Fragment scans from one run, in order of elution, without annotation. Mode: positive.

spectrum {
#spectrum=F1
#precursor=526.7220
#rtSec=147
# ProductMz	intensity [%]
60.0833	2
86.0978	5
87.1013	2
104.1081	28
105.1111	11
106.1127	3
125.0000	8
127.0038	2
166.0625	2
184.0736	100
185.0766	47
186.0777	34
258.1094	2
259.1126	2
260.1158	1
341.3047	2
342.3078	3
343.3106	7
449.2917	3
506.3596	3
508.3656	71
524.6896	7
}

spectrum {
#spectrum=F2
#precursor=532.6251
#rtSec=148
# ProductMz	intensity [%]
104.1069	12
119.0869	45
120.0882	14
133.0632	9
184.0719	10
236.1536	7
237.1647	5
263.1297	7
307.1115	6
343.3063	6
343.3194	6
383.3252	6
391.3127	6
403.2278	5
428.2834	5
472.3135	16
473.2642	12
473.3077	100
515.3646	9
515.4047	5
515.4304	5
524.3701	33
}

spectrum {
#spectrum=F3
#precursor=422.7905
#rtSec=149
# ProductMz	intensity [%]
104.1081	3
112.9909	7
118.9209	3
125.0013	3
136.9338	5
162.9455	9
184.0735	36
192.9580	10
208.0044	3
222.0172	3
223.1212	4
227.1786	3
240.1005	14
282.1664	8
321.2045	11
321.2239	4
322.2146	6
323.2272	37
324.2264	3
339.2231	7
341.2397	11
422.7923	100
}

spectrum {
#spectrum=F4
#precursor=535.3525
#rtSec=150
# ProductMz	intensity [%]
86.0963	1
104.1072	11
125.0010	2
184.0745	7
240.1016	1
244.9435	1
311.2899	2
341.3000	3
356.2016	2
360.0345	1
365.2014	2
413.2388	1
487.2759	18
490.3098	7
505.8273	1
506.3583	26
508.3219	7
518.2462	2
524.3697	48
525.3681	1
526.3457	4
535.3532	100
}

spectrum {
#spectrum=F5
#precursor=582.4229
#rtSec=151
# ProductMz	intensity [%]
104.1079	2
184.0737	11
506.3578	7
524.3696	100
582.4220	11
}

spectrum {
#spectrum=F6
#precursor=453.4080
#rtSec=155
# ProductMz	intensity [%]
89.0605	19
90.0649	3
133.0862	27
134.0887	9
151.0924	2
152.0988	1
177.1119	5
178.1135	3
195.1226	3
196.1270	2
239.1485	100
240.1518	74
435.3699	1
436.3677	84
}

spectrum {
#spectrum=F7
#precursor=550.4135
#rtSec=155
# ProductMz	intensity [%]
86.0973	3
104.1080	22
119.0857	2
124.9998	4
184.0733	100
258.1101	3
367.3202	5
473.3017	3
532.3752	51
533.2789	12
548.6195	5
}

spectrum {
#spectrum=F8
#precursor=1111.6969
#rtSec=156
# ProductMz	intensity [%]
239.0432	2
337.0239	10
393.0847	14
469.1191	12
475.2989	1
475.3372	3
475.3929	3
487.2811	6
524.3638	2
525.1791	31
546.3487	100
579.3585	2
579.3913	2
581.2395	40
637.3007	40
638.2983	2
654.3210	2
659.2758	3
660.2861	1
930.5504	2
974.9135	3
1111.7111	26
}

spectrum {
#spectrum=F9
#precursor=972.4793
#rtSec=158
# ProductMz	intensity [%]
525.1785	3
581.2405	17
637.3022	100
638.3083	5
654.3289	32
655.3293	1
972.4779	19
}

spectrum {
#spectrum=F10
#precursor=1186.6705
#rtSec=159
# ProductMz	intensity [%]
119.0846	4
120.0877	1
133.0648	1
235.1465	2
263.1257	2
307.1165	2
397.1995	6
398.2036	4
399.2050	2
411.1775	2
412.1789	2
531.2717	60
532.2747	100
533.2795	54
548.2975	8
549.3013	11
550.3046	5
550.3856	42
637.3011	3
638.3061	4
639.3101	3
868.4950	2
}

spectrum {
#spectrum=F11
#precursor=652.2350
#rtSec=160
# ProductMz	intensity [%]
184.0723	39
185.0769	1
186.0830	3
392.0592	3
523.1700	1
579.2103	19
635.2851	100
635.3313	5
635.3408	3
637.3039	11
637.3143	3
644.3239	2
}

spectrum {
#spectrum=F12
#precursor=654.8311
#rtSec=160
# ProductMz	intensity [%]
147.1164	1
239.0453	1
337.0228	10
393.0847	10
469.1152	7
525.1769	27
526.1798	4
581.2380	75
582.2438	17
635.2567	2
637.3001	100
638.3068	46
}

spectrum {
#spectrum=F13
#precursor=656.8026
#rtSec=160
# ProductMz	intensity [%]
337.0227	2
338.0255	2
339.0287	1
393.0864	2
394.0871	2
395.0906	2
470.1180	1
471.1253	1
525.1776	2
526.1808	5
527.1845	11
581.2409	4
582.2428	12
583.2462	45
584.2501	2
637.3005	10
638.3057	4
639.3077	100
640.3134	7
654.3305	1
656.8084	2
}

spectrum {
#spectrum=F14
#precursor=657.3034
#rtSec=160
# ProductMz	intensity [%]
395.0866	1
526.1816	1
527.1857	4
528.1837	5
581.2428	2
582.2418	3
583.2458	11
584.2482	31
637.3001	5
638.3036	4
639.3058	6
640.3111	100
}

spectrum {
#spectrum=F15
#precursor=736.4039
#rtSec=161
# ProductMz	intensity [%]
100.1137	10
184.0763	1
581.2558	1
600.8218	1
601.3248	2
637.2858	1
637.3167	1
658.4246	1
676.4252	1
686.4388	1
714.2745	1
736.4062	100
}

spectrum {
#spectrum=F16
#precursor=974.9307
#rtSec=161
# ProductMz	intensity [%]
525.1829	2
526.1854	2
527.1907	1
581.2405	14
582.2457	10
583.2438	7
584.2527	4
637.3035	100
638.3070	57
639.3074	42
640.3097	16
641.3145	6
654.3294	18
655.3325	10
656.3360	10
657.3370	4
658.3444	2
659.2841	55
660.2895	3
966.4451	4
}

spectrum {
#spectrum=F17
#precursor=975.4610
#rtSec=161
# ProductMz	intensity [%]
525.1773	3
581.2395	14
582.2372	4
582.2567	2
583.2482	2
584.2503	1
635.2556	1
637.3024	100
638.3052	57
639.3062	12
640.3129	8
641.3068	3
642.3003	1
654.3276	21
655.3347	10
656.3371	3
657.3136	1
659.2836	80
660.2906	28
677.2960	2
966.9449	8
975.4572	100
}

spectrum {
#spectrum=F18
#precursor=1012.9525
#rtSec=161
# ProductMz	intensity [%]
376.3185	15
581.2349	3
637.2987	14
637.3283	8
638.2986	3
654.3495	3
656.2751	2
659.2726	5
660.2982	3
695.3588	1
735.2635	5
893.2488	1
893.2672	3
974.4207	100
974.9249	18
974.9696	5
983.4336	5
1012.9486	27
}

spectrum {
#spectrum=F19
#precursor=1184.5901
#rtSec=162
# ProductMz	intensity [%]
119.0857	3
263.1252	1
307.1155	2
397.2000	6
411.1783	3
531.2722	100
548.2997	10
637.3026	10
654.3311	3
1184.5946	41
}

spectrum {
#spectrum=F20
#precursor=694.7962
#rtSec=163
# ProductMz	intensity [%]
59.0628	20
184.0718	5
337.0149	3
393.0884	4
469.1238	3
525.1790	13
547.1024	5
579.5298	33
581.2408	48
628.2606	3
637.3039	100
638.3026	3
638.3240	2
654.3297	3
656.2708	23
659.4034	3
665.2798	11
676.4349	3
677.3761	5
677.4138	4
686.2906	33
694.8007	79
}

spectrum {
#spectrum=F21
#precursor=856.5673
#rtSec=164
# ProductMz	intensity [%]
184.0720	10
185.0759	1
622.4158	1
637.3008	3
638.3076	1
654.3232	1
659.2792	1
660.2801	1
735.2675	2
735.3157	1
736.2711	13
754.2827	4
755.2316	1
795.2633	1
796.2907	3
802.5287	1
812.5657	2
812.5968	1
820.5381	5
838.5551	26
853.8161	1
856.5643	100
}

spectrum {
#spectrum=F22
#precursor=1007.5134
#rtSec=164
# ProductMz	intensity [%]
88.1127	6
336.3217	3
354.3370	10
369.2945	7
370.2985	7
371.2423	4
371.3051	3
581.2408	15
635.2739	2
637.3028	100
638.3041	10
654.3309	26
655.3292	6
659.2877	2
724.4058	75
725.4122	4
736.2625	3
945.5169	4
947.5109	25
965.5024	2
990.6238	7
1007.5186	30
}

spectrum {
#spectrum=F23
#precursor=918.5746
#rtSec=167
# ProductMz	intensity [%]
184.0717	2
282.2794	3
393.0858	2
469.1119	2
525.1799	8
531.2694	2
548.3016	1
581.2438	34
616.1703	1
637.3032	97
858.5812	1
900.5463	1
900.5731	2
918.5746	100
}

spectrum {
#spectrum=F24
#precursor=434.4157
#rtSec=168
# ProductMz	intensity [%]
59.0641	2
81.0747	6
88.1129	100
102.1282	1
119.0889	1
120.0912	3
195.1266	11
320.2928	4
332.2267	5
337.3151	4
353.3162	3
361.1761	4
377.0840	1
378.1070	4
399.2913	7
399.3267	29
417.1544	9
417.2122	12
417.2950	6
417.3235	7
417.3430	9
}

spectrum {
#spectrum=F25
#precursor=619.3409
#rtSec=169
# ProductMz	intensity [%]
88.0779	4
88.1129	100
89.1160	18
119.0849	8
120.0892	2
133.0631	2
205.1284	3
263.1253	4
339.2509	8
397.2035	2
398.2104	1
531.2737	26
532.2772	27
560.1752	11
}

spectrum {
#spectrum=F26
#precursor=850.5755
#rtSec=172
# ProductMz	intensity [%]
107.0689	2
119.0853	5
184.0732	6
235.1494	1
263.1322	2
303.2895	4
307.1168	3
320.3146	5
397.1992	6
411.1779	4
531.2730	100
538.3898	2
548.3022	13
569.2355	3
772.5419	1
772.5806	1
790.3472	2
790.5396	1
791.4399	4
832.5078	1
832.5596	8
850.5692	87
}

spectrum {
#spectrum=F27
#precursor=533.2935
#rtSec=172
# ProductMz	intensity [%]
119.0856	100
120.0890	59
121.0929	11
133.0640	15
134.0682	9
135.0723	4
159.1212	3
236.1510	4
244.1060	4
263.1271	8
264.1283	9
265.1370	6
308.1225	8
366.3251	8
384.3315	20
398.2019	14
399.2073	18
412.1743	5
413.1862	12
473.2827	4
474.3003	13
516.3824	9
}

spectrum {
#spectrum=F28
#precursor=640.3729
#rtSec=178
# ProductMz	intensity [%]
60.0812	1
102.1293	22
383.3251	1
475.9311	2
511.1887	2
543.0749	3
623.3928	1
640.3698	100
}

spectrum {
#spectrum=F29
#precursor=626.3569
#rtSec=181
# ProductMz	intensity [%]
88.1136	17
283.2639	2
369.3552	2
506.2766	1
530.1040	1
566.2838	3
566.3265	1
626.3581	100
}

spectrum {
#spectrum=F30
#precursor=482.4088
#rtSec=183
# ProductMz	intensity [%]
88.1143	1
89.0569	1
89.0629	7
133.0859	13
149.0210	1
177.1134	4
195.1168	2
225.0622	4
283.0467	2
283.1748	50
357.0568	3
373.0930	7
440.3635	2
441.3488	4
446.4156	1
447.2734	5
464.4547	5
465.1257	1
465.3786	15
465.3999	6
482.4041	100
}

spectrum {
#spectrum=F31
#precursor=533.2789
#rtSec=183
# ProductMz	intensity [%]
119.0854	21
120.0886	12
121.0920	2
133.0645	4
134.0682	3
136.0856	1
236.1510	1
237.1464	1
263.1224	2
263.1360	1
264.1287	3
265.1284	1
265.1416	1
307.1010	1
308.1222	1
309.1197	2
398.2015	5
399.2081	5
412.1854	1
413.1894	4
473.3050	1
533.2748	100
}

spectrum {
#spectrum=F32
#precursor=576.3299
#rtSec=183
# ProductMz	intensity [%]
119.0851	32
133.0632	5
135.0832	2
184.0724	2
235.1475	2
243.0979	2
263.1283	11
307.1134	3
397.1873	2
397.1967	5
397.2159	5
411.1791	5
425.2473	1
433.1490	2
433.1717	2
434.1574	5
529.5580	2
531.2722	100
532.2865	1
576.3323	42
}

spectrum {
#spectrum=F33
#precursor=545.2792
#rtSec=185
# ProductMz	intensity [%]
144.9461	2
165.0308	4
183.0405	14
229.0023	28
361.0970	2
365.2376	1
379.1049	13
417.1617	1
425.0215	1
425.1918	2
425.2314	2
425.2588	3
435.1691	100
439.2033	1
485.1305	1
485.2820	3
545.2797	37
}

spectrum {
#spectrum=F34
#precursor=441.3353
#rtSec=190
# ProductMz	intensity [%]
137.0947	1
149.0204	1
153.0033	1
163.0750	1
177.1304	1
184.0695	1
219.1372	1
321.2094	1
323.2247	24
341.2362	10
364.2017	2
381.2637	2
383.2473	3
399.2752	1
401.2563	1
406.2370	1
406.3811	1
423.2855	1
424.2630	1
424.3854	1
441.3323	100
}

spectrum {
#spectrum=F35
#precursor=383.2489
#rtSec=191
# ProductMz	intensity [%]
135.1140	1
157.1006	1
309.2093	2
323.2251	100
341.2345	41
359.2440	2
383.2508	34
}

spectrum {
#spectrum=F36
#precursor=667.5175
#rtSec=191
# ProductMz	intensity [%]
309.2079	15
323.2241	21
327.2189	7
341.2357	10
345.2295	1
359.2393	1
383.2435	5
401.2516	1
415.2664	1
607.4934	20
625.5098	3
649.5012	1
665.3975	1
667.5130	100
}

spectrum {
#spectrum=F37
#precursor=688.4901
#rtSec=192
# ProductMz	intensity [%]
133.0670	3
177.0907	19
184.0726	6
327.0703	1
335.2502	2
397.2230	1
503.2980	4
617.4564	2
635.4408	3
635.4526	1
652.5442	2
653.4158	2
688.4918	100
}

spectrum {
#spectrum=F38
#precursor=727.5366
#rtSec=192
# ProductMz	intensity [%]
309.2095	10
323.2233	11
327.2206	5
341.2362	5
383.2485	10
401.2561	1
443.2658	24
461.2749	1
607.4935	15
625.5036	2
667.5144	100
685.5247	4
727.5355	14
}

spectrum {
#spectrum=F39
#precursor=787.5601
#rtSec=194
# ProductMz	intensity [%]
184.0736	1
309.2081	18
323.2210	1
327.2191	9
351.3098	1
383.2434	10
401.2574	6
443.2656	95
461.2744	4
635.4855	7
653.5005	11
667.5138	22
685.5311	1
727.5350	42
787.5540	100
}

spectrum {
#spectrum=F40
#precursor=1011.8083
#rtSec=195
# ProductMz	intensity [%]
309.2082	3
327.2210	2
383.2426	2
401.2536	2
635.4861	2
653.4992	3
667.5159	96
685.5227	4
727.5351	12
951.7840	4
1011.8054	100
}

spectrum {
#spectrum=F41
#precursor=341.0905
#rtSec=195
# ProductMz	intensity [%]
152.0628	8
158.9922	2
165.0659	10
167.0866	2
229.0444	1
247.0416	3
323.2249	100
324.1582	5
341.0938	61
}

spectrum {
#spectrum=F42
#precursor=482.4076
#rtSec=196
# ProductMz	intensity [%]
88.1139	1
89.0598	11
133.0862	15
151.0580	1
167.0620	1
177.1122	4
227.0421	3
283.1741	42
323.2174	5
341.2451	3
341.3017	3
409.1978	4
422.2039	2
441.2790	2
441.3288	11
464.3862	1
465.3798	17
482.4107	100
}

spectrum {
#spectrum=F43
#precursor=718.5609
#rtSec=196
# ProductMz	intensity [%]
184.0730	7
327.2861	2
362.3162	2
374.3312	5
398.2181	5
416.2353	2
486.7884	2
616.1714	14
683.4520	3
716.1707	1
718.5557	100
}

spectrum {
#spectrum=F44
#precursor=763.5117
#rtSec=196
# ProductMz	intensity [%]
184.0700	1
184.0802	1
309.2073	11
327.2163	6
383.2502	13
401.2563	9
419.0460	2
419.2191	8
443.2632	1
607.4969	1
616.1718	10
635.4717	11
635.5004	1
653.4612	1
653.5040	9
667.5128	14
667.5449	3
727.5211	11
727.5426	12
727.5928	1
763.5101	100
}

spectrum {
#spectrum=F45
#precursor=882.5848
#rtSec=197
# ProductMz	intensity [%]
124.9989	1
184.0724	11
537.3536	1
645.4585	1
648.4097	1
658.4420	2
660.4326	1
699.5206	2
700.4495	1
766.4897	1
780.5126	1
806.5103	1
823.4946	3
828.5479	3
838.5787	1
846.5541	17
847.5864	1
864.5688	31
879.7707	1
882.5782	100
}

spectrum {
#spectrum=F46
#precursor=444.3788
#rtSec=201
# ProductMz	intensity [%]
59.0627	46
184.0698	2
277.2240	5
309.2057	8
310.2135	17
315.1799	4
323.2268	9
324.2302	40
328.2250	10
341.2291	8
342.2407	15
360.2517	4
384.2445	10
384.2593	7
384.3081	4
402.2740	3
409.2460	2
409.3786	3
426.3237	3
427.3175	14
427.3769	3
444.3781	100
}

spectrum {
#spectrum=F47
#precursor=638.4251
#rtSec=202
# ProductMz	intensity [%]
59.0629	12
147.1179	2
165.0307	2
184.0730	8
241.0628	1
297.1283	2
337.0287	2
338.0236	2
353.1917	5
354.1901	5
393.0845	1
526.1948	5
565.2341	4
579.4283	2
580.4198	2
581.2778	3
582.2765	28
585.4537	3
594.1632	1
621.2953	4
621.3190	4
638.4244	100
}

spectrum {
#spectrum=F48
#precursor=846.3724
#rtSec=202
# ProductMz	intensity [%]
119.0873	3
133.0652	2
184.0734	13
263.1297	3
279.1224	8
397.1981	3
551.2291	11
561.1924	2
623.1763	2
646.4057	4
660.4294	2
695.2679	4
702.4087	1
787.4744	2
787.5132	2
810.5405	3
811.4906	1
814.5337	2
828.5248	23
829.3475	100
843.8540	1
846.3696	71
}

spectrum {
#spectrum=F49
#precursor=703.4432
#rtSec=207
# ProductMz	intensity [%]
184.0661	1
184.0751	1
219.1731	2
467.2585	1
467.2744	3
485.2749	11
485.3020	3
616.1689	3
617.1864	8
643.2975	4
643.3159	11
643.3430	1
661.3217	43
662.2752	3
662.2962	2
679.3320	3
701.2068	1
703.4388	100
}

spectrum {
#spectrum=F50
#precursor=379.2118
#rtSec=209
# ProductMz	intensity [%]
95.0605	10
98.9738	8
101.0667	5
149.0220	51
172.9415	21
184.0679	15
214.9548	100
230.8914	4
232.9608	33
232.9672	8
240.9844	12
251.2083	4
256.9591	39
256.9765	13
256.9991	13
258.9339	17
258.9622	4
258.9850	4
274.9711	22
276.9651	33
361.3538	10
379.2121	42
}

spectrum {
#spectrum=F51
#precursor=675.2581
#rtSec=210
# ProductMz	intensity [%]
291.1288	4
391.2710	3
555.1573	4
614.1663	4
614.1838	5
615.1588	7
615.1874	59
616.1762	25
617.1559	3
617.1824	29
675.2599	100
}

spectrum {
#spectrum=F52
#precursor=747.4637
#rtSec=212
# ProductMz	intensity [%]
177.0888	7
178.0914	5
184.0699	12
276.1039	16
294.1061	4
365.3035	4
400.1550	8
414.2637	9
438.1980	10
438.2149	8
456.2304	5
506.1952	45
544.2396	10
562.2506	50
618.3155	100
618.3729	4
674.3753	43
687.1306	4
729.5189	24
729.5380	11
730.4332	17
730.4578	9
}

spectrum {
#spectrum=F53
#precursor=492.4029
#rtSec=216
# ProductMz	intensity [%]
60.0842	3
100.1142	5
102.1282	100
183.1415	2
251.0542	9
307.1098	19
363.1731	44
383.0736	3
397.0885	3
419.2322	27
457.3605	3
475.2997	69
492.3989	40
}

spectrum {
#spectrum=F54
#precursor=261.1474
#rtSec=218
# ProductMz	intensity [%]
56.9705	6
98.9756	100
99.9780	13
99.9850	21
99.9956	5
101.9527	10
140.0023	28
141.0054	24
141.0777	3
158.9899	16
158.9998	13
159.0055	38
159.0492	25
160.0001	32
160.0346	30
177.0055	3
220.0516	15
}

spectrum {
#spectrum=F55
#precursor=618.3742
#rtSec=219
# ProductMz	intensity [%]
88.1120	88
149.0270	26
167.0330	21
228.2669	16
383.3268	52
439.2632	45
500.1275	60
556.3262	38
558.1636	25
559.1625	100
559.1824	50
}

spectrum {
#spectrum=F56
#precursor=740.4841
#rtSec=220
# ProductMz	intensity [%]
184.0723	10
381.2993	11
382.3002	12
655.3002	1
705.5007	2
723.3701	1
723.5049	1
738.1214	1
738.1827	1
740.4819	100
}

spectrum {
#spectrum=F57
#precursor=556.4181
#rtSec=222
# ProductMz	intensity [%]
119.0838	1
133.0639	7
133.0877	2
177.0901	34
177.1080	5
191.1049	1
223.0640	1
225.0646	1
266.9980	2
299.0813	1
355.0676	2
357.0589	2
371.1083	2
371.2037	11
371.2321	4
373.0916	3
373.1100	5
405.2168	3
496.2336	7
539.2683	5
539.4109	3
556.4210	100
}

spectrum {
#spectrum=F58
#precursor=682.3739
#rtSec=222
# ProductMz	intensity [%]
119.0856	15
133.0653	13
235.1477	6
237.1629	25
279.1282	4
307.1164	10
370.3515	5
383.3317	13
411.1907	15
441.1921	7
471.2521	4
516.2254	6
531.2603	10
545.2670	22
622.1754	7
622.2081	8
622.3295	10
640.1635	7
640.2051	10
647.4814	5
665.3336	100
682.3668	94
}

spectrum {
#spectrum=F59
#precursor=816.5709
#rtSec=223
# ProductMz	intensity [%]
133.0640	1
184.0721	13
185.0788	1
665.2612	9
676.4542	1
716.4882	1
780.5431	3
781.3265	3
798.5524	25
799.3326	3
816.5709	100
}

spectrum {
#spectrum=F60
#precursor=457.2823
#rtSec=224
# ProductMz	intensity [%]
59.0643	3
155.0282	4
173.0447	6
285.1664	7
289.1412	3
323.2245	53
337.2383	9
341.2360	22
345.1486	3
355.2547	10
359.2451	8
373.2594	3
379.2506	4
397.2528	3
397.2903	32
397.3224	4
401.2228	22
406.3654	4
415.2796	3
415.3036	13
426.2422	4
457.2845	100
}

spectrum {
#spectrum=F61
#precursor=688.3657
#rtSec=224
# ProductMz	intensity [%]
149.0208	29
167.0341	5
203.0882	6
271.1596	8
279.1472	6
281.1966	5
285.1676	5
337.2820	5
369.3495	12
391.2807	76
413.2079	8
431.2230	34
511.2510	11
549.2429	5
549.2693	5
551.2602	11
551.2800	59
551.3109	23
635.4658	42
653.4763	5
671.3326	55
688.3579	100
}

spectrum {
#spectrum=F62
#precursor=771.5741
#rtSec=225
# ProductMz	intensity [%]
184.0736	5
185.0749	1
301.1401	2
381.2142	1
381.2833	1
413.2652	100
431.2672	1
616.2269	1
617.1943	2
753.4857	2
753.5223	22
771.5767	28
}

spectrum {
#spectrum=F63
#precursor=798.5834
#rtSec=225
# ProductMz	intensity [%]
113.1323	2
149.0230	17
167.0328	7
184.0727	5
261.1489	3
279.1588	9
383.3271	2
391.2833	100
397.2861	2
408.3127	4
762.5410	4
780.5508	12
}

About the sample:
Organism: Rattus norvegicus
Sample: time: 52 weeks of diet; material: plasma; method: reversed phase LC-QTOF; treatment: caloric restriction 40%; feeding state: Fast; genotype: low capacity runner
Project: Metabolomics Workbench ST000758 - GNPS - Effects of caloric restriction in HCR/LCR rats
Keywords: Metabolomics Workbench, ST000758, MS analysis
